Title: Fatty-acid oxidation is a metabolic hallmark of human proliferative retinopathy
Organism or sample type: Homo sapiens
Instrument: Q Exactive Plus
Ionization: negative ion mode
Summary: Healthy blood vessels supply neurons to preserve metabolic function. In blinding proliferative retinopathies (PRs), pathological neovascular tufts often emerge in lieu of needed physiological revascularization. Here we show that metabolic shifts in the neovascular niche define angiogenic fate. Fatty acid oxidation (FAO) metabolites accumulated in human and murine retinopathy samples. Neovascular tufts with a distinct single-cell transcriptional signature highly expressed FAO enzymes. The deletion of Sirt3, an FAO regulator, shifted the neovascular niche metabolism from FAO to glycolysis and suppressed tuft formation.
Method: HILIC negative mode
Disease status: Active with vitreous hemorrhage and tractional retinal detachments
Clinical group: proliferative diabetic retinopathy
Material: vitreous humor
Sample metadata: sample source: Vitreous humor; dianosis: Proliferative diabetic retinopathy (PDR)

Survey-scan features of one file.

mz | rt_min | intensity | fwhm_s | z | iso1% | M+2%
222.098 | 1.65 | 1.0e6 | 19 | - | - | -
201.989 | 1.65 | 1.3e5 | 7 | - | - | -
119.017 | 1.66 | 4.9e5 | 12 | - | - | -
220.083 | 1.66 | 2.4e5 | 11 | - | - | -
125.024 | 1.66 | 2.4e5 | 3 | - | - | -
267.036 | 1.66 | 2.6e5 | 14 | - | - | -
154.947 | 1.67 | 1.0e6 | 9 | - | - | -
90.986 | 1.67 | 1.0e6 | 2 | - | - | -
193.018 | 1.67 | 1.9e5 | 8 | - | - | -
130.944 | 1.68 | 5.7e5 | 20 | - | - | -
281.036 | 1.68 | 4.4e5 | 8 | - | - | -
76.970 | 1.68 | 1.2e6 | 3 | - | - | -
112.023 | 1.68 | 2.0e5 | 6 | - | - | -
211.082 | 1.68 | 1.7e5 | 8 | - | - | -
119.017 | 1.69 | 4.4e5 | 10 | - | - | -
302.045 | 1.69 | 4.4e5 | 6 | 1 | 14 | -
129.019 | 1.69 | 2.3e5 | 3 | - | - | -
200.057 | 1.69 | 3.1e5 | 5 | - | - | -
123.012 | 1.70 | 1.5e6 | 16 | - | - | -
279.039 | 1.70 | 1.3e6 | 13 | 1 | 10 | -
114.028 | 1.70 | 2.9e5 | 4 | - | - | -
303.084 | 1.70 | 2.8e5 | 6 | - | - | -
215.005 | 1.70 | 1.4e5 | 6 | - | - | -
141.001 | 1.70 | 1.9e5 | 11 | - | - | -
110.025 | 1.71 | 1.8e5 | 9 | - | - | -
244.065 | 1.71 | 8.7e5 | 7 | - | - | -
100.934 | 1.71 | 8.1e5 | 7 | - | - | -
306.058 | 1.71 | 5.5e5 | 11 | - | - | -
423.126 | 1.71 | 1.6e5 | 7 | - | - | -
153.017 | 1.71 | 5.5e5 | 8 | - | - | -
129.019 | 1.71 | 1.8e5 | 7 | - | - | -
212.058 | 1.73 | 1.5e5 | 3 | - | - | -
85.029 | 1.75 | 1.5e6 | 3 | - | - | -
222.135 | 1.75 | 1.5e5 | 11 | - | - | -
90.986 | 1.75 | 8.7e5 | 9 | - | - | -
153.017 | 1.75 | 6.3e5 | 1 | 1 | 5 | -
105.019 | 1.75 | 2.9e5 | 12 | - | - | -
238.039 | 1.75 | 2.2e5 | 12 | - | - | -
141.001 | 1.76 | 1.5e5 | 4 | - | - | -
154.947 | 1.77 | 6.0e5 | 3 | - | - | -
130.087 | 1.77 | 1.4e5 | 8 | - | - | -
95.014 | 1.78 | 7.1e5 | 7 | - | - | -
125.024 | 1.78 | 4.5e5 | 6 | - | - | -
85.029 | 1.78 | 1.5e6 | 2 | - | - | -
212.058 | 1.78 | 1.6e5 | 2 | - | - | -
217.048 | 1.79 | 7.1e5 | 14 | - | - | -
212.089 | 1.79 | 3.5e5 | 27 | - | - | -
114.028 | 1.79 | 5.2e5 | 5 | - | - | -
83.014 | 1.79 | 3.6e5 | 3 | - | - | -
116.072 | 1.79 | 2.2e5 | 22 | - | - | -
87.009 | 1.80 | 1.1e6 | 5 | - | - | -
125.024 | 1.80 | 5.8e5 | 1 | - | - | -
219.046 | 1.80 | 2.4e5 | 13 | - | - | -
95.014 | 1.81 | 8.0e5 | 1 | - | - | -
155.002 | 1.81 | 3.8e5 | 29 | - | - | -
85.030 | 1.81 | 1.7e6 | 2 | - | - | -
212.058 | 1.81 | 1.4e5 | 2 | - | - | -
245.043 | 1.82 | 1.7e5 | 8 | - | - | -
182.075 | 1.82 | 1.0e6 | 16 | - | - | -
123.012 | 1.82 | 9.9e5 | 11 | - | - | -
87.009 | 1.83 | 1.4e6 | 2 | - | - | -
94.981 | 1.83 | 1.2e6 | 2 | - | - | -
369.121 | 1.83 | 4.5e5 | 9 | - | - | -
223.020 | 1.83 | 3.7e5 | 30 | - | - | -
125.024 | 1.84 | 6.8e5 | 2 | - | - | -
352.198 | 1.84 | 2.2e5 | 6 | - | - | -
217.038 | 1.84 | 1.3e5 | 6 | - | - | -
95.014 | 1.84 | 1.1e6 | 2 | - | - | -
264.160 | 1.84 | 2.4e5 | 6 | - | - | -
183.076 | 1.84 | 2.1e5 | 8 | - | - | -
252.122 | 1.85 | 8.9e5 | 12 | - | - | -
407.281 | 1.85 | 1.7e5 | 9 | - | - | -
233.155 | 1.85 | 1.3e5 | 3 | - | - | -
171.122 | 1.85 | 1.5e6 | 15 | - | - | -
114.028 | 1.85 | 8.2e5 | 4 | - | - | -
132.038 | 1.85 | 1.9e5 | 4 | - | - | -
115.921 | 1.85 | 1.7e5 | 21 | - | - | -
179.067 | 1.85 | 1.4e5 | 3 | - | - | -
83.014 | 1.87 | 6.6e5 | 4 | - | - | -
141.001 | 1.87 | 1.9e5 | 4 | - | - | -
255.144 | 1.87 | 1.9e5 | 22 | - | - | -
164.058 | 1.87 | 2.5e5 | 6 | - | - | -
352.188 | 1.89 | 1.8e5 | 7 | - | - | -
125.024 | 1.90 | 1.2e6 | 3 | - | - | -
212.092 | 1.90 | 1.6e5 | 4 | - | - | -
101.934 | 1.90 | 1.4e5 | 10 | - | - | -
112.986 | 1.91 | 1.7e5 | 20 | - | - | -
564.346 | 1.91 | 1.4e5 | 1 | - | - | -
83.014 | 1.92 | 8.2e5 | 2 | - | - | -
107.035 | 1.92 | 1.1e6 | 6 | - | - | -
332.172 | 1.92 | 2.3e5 | 6 | - | - | -
96.017 | 1.93 | 1.6e5 | 11 | - | - | -
119.039 | 1.93 | 1.5e5 | 4 | - | - | -
125.024 | 1.95 | 1.3e6 | 2 | - | - | -
201.038 | 1.95 | 4.0e5 | 19 | - | - | -
212.089 | 1.95 | 2.7e5 | 5 | - | - | -
144.038 | 1.96 | 8.8e5 | 8 | - | - | -
269.088 | 1.96 | 7.5e5 | 22 | - | - | -
179.048 | 1.96 | 6.2e5 | 9 | - | - | -
121.029 | 1.96 | 1.3e5 | 2 | - | - | -
81.035 | 1.97 | 2.8e5 | 13 | - | - | -
564.133 | 1.97 | 1.4e5 | 4 | - | - | -
114.028 | 1.97 | 1.6e6 | 4 | - | - | -
360.123 | 1.97 | 7.8e5 | 16 | - | - | -
179.045 | 1.97 | 2.3e5 | 11 | - | - | -
212.092 | 1.97 | 1.6e5 | 4 | - | - | -
153.017 | 1.98 | 7.9e5 | 14 | - | - | -
115.040 | 1.98 | 6.6e5 | 14 | - | - | -
403.082 | 1.98 | 2.1e5 | 4 | - | - | -
120.038 | 1.99 | 1.2e6 | 15 | - | - | -
384.069 | 1.99 | 7.1e5 | 12 | - | - | -
212.061 | 1.99 | 2.5e5 | 2 | - | - | -
517.159 | 1.99 | 1.8e5 | 1 | - | - | -
125.024 | 1.99 | 1.5e6 | 2 | - | - | -
83.014 | 1.99 | 1.2e6 | 4 | - | - | -
75.009 | 1.99 | 3.1e5 | 20 | - | - | -
118.981 | 1.99 | 3.0e5 | 14 | - | - | -
163.050 | 1.99 | 2.4e5 | 12 | - | - | -
228.160 | 1.99 | 1.8e5 | 8 | - | - | -
137.036 | 1.99 | 1.5e5 | 3 | - | - | -
87.045 | 1.99 | 5.3e5 | 14 | - | - | -
79.650 | 1.99 | 2.3e5 | 14 | - | - | -
100.156 | 1.99 | 2.2e5 | 13 | - | - | -
381.102 | 1.99 | 1.4e5 | 3 | - | - | -
181.060 | 2.00 | 1.2e6 | 17 | - | - | -
225.062 | 2.00 | 7.2e5 | 16 | - | - | -
563.130 | 2.00 | 5.2e5 | 9 | - | - | -
299.098 | 2.00 | 4.4e5 | 11 | - | - | -
86.033 | 2.00 | 2.8e5 | 13 | - | - | -
361.124 | 2.00 | 2.2e5 | 9 | - | - | -
97.029 | 2.00 | 6.7e5 | 14 | - | - | -
119.040 | 2.00 | 2.0e5 | 2 | - | - | -
385.062 | 2.00 | 1.6e5 | 6 | - | - | -
109.996 | 2.00 | 1.5e5 | 3 | - | - | -
325.184 | 2.00 | 1.4e5 | 4 | - | - | -
161.053 | 2.00 | 1.4e5 | 12 | - | - | -
218.033 | 2.01 | 4.6e5 | 20 | - | - | -
221.012 | 2.01 | 3.8e5 | 27 | - | - | -
321.081 | 2.01 | 2.6e5 | 18 | - | - | -
72.993 | 2.01 | 1.9e5 | 11 | - | - | -
107.035 | 2.01 | 1.5e6 | 7 | - | - | -
171.028 | 2.01 | 2.4e5 | 9 | - | - | -
121.039 | 2.01 | 2.3e5 | 12 | - | - | -
402.079 | 2.03 | 8.8e5 | 11 | - | - | -
261.059 | 2.03 | 5.6e5 | 19 | - | - | -
369.110 | 2.03 | 2.7e5 | 12 | - | - | -
479.053 | 2.03 | 1.9e5 | 4 | - | - | -
216.036 | 2.03 | 1.4e6 | 22 | - | - | -
242.052 | 2.03 | 1.2e6 | 26 | - | - | -
144.038 | 2.03 | 1.1e6 | 9 | 1 | 19 | -
89.021 | 2.03 | 5.2e5 | 6 | - | - | -
212.089 | 2.03 | 2.5e5 | 2 | - | - | -
309.171 | 2.03 | 2.3e5 | 10 | - | - | -
264.160 | 2.03 | 2.3e5 | 4 | - | - | -
101.021 | 2.03 | 2.2e5 | 1 | - | - | -
547.168 | 2.03 | 1.8e5 | 2 | - | - | -
403.072 | 2.03 | 1.8e5 | 4 | - | - | -
277.051 | 2.03 | 1.6e5 | 2 | - | - | -
385.071 | 2.03 | 1.6e5 | 2 | - | - | -
73.029 | 2.03 | 8.6e5 | 17 | - | - | -
112.986 | 2.03 | 1.8e5 | 2 | - | - | -
305.082 | 2.03 | 1.4e5 | 3 | - | - | -
102.028 | 2.04 | 1.1e6 | 12 | - | - | -
89.022 | 2.04 | 4.2e5 | 6 | - | - | -
113.028 | 2.04 | 2.2e5 | 6 | - | - | -
141.001 | 2.04 | 1.5e5 | 6 | - | - | -
179.070 | 2.04 | 1.4e5 | 8 | - | - | -
162.049 | 2.04 | 1.4e6 | 16 | - | - | -
153.187 | 2.05 | 1.8e5 | 12 | - | - | -
156.991 | 2.06 | 2.1e5 | 2 | - | - | -
211.109 | 2.06 | 1.4e5 | 6 | - | - | -
103.029 | 2.06 | 1.6e5 | 4 | - | - | -
242.176 | 2.06 | 5.0e5 | 16 | - | - | -
99.045 | 2.06 | 4.0e5 | 13 | - | - | -
463.328 | 2.06 | 2.2e5 | 8 | - | - | -
113.029 | 2.06 | 2.2e5 | 4 | - | - | -
435.297 | 2.06 | 1.8e5 | 6 | - | - | -
352.057 | 2.06 | 1.7e5 | 2 | - | - | -
90.028 | 2.07 | 1.7e6 | 4 | - | - | -
125.024 | 2.07 | 1.4e6 | 1 | 1 | 9 | -
107.035 | 2.07 | 1.4e6 | 2 | - | - | -
179.002 | 2.07 | 2.4e5 | 19 | - | - | -
293.176 | 2.07 | 2.4e5 | 7 | - | - | -
298.990 | 2.07 | 2.4e5 | 16 | - | - | -
113.020 | 2.07 | 2.0e5 | 1 | - | - | -
179.049 | 2.07 | 6.4e5 | 6 | - | - | -
179.050 | 2.08 | 4.5e5 | 3 | - | - | -
157.037 | 2.09 | 1.1e6 | 6 | - | - | -
114.031 | 2.09 | 1.7e5 | 6 | - | - | -
83.014 | 2.09 | 8.5e5 | 4 | - | - | -
103.004 | 2.09 | 1.7e5 | 6 | - | - | -
275.054 | 2.10 | 3.3e5 | 12 | - | - | -
221.067 | 2.10 | 3.3e5 | 11 | - | - | -
264.073 | 2.10 | 1.7e5 | 6 | - | - | -
89.027 | 2.10 | 2.7e5 | 3 | - | - | -
95.014 | 2.10 | 1.7e6 | 3 | - | - | -
105.019 | 2.10 | 4.2e5 | 28 | - | - | -
94.981 | 2.11 | 1.1e6 | 16 | - | - | -
100.934 | 2.11 | 9.7e5 | 6 | - | - | -
215.022 | 2.11 | 1.4e5 | 5 | - | - | -
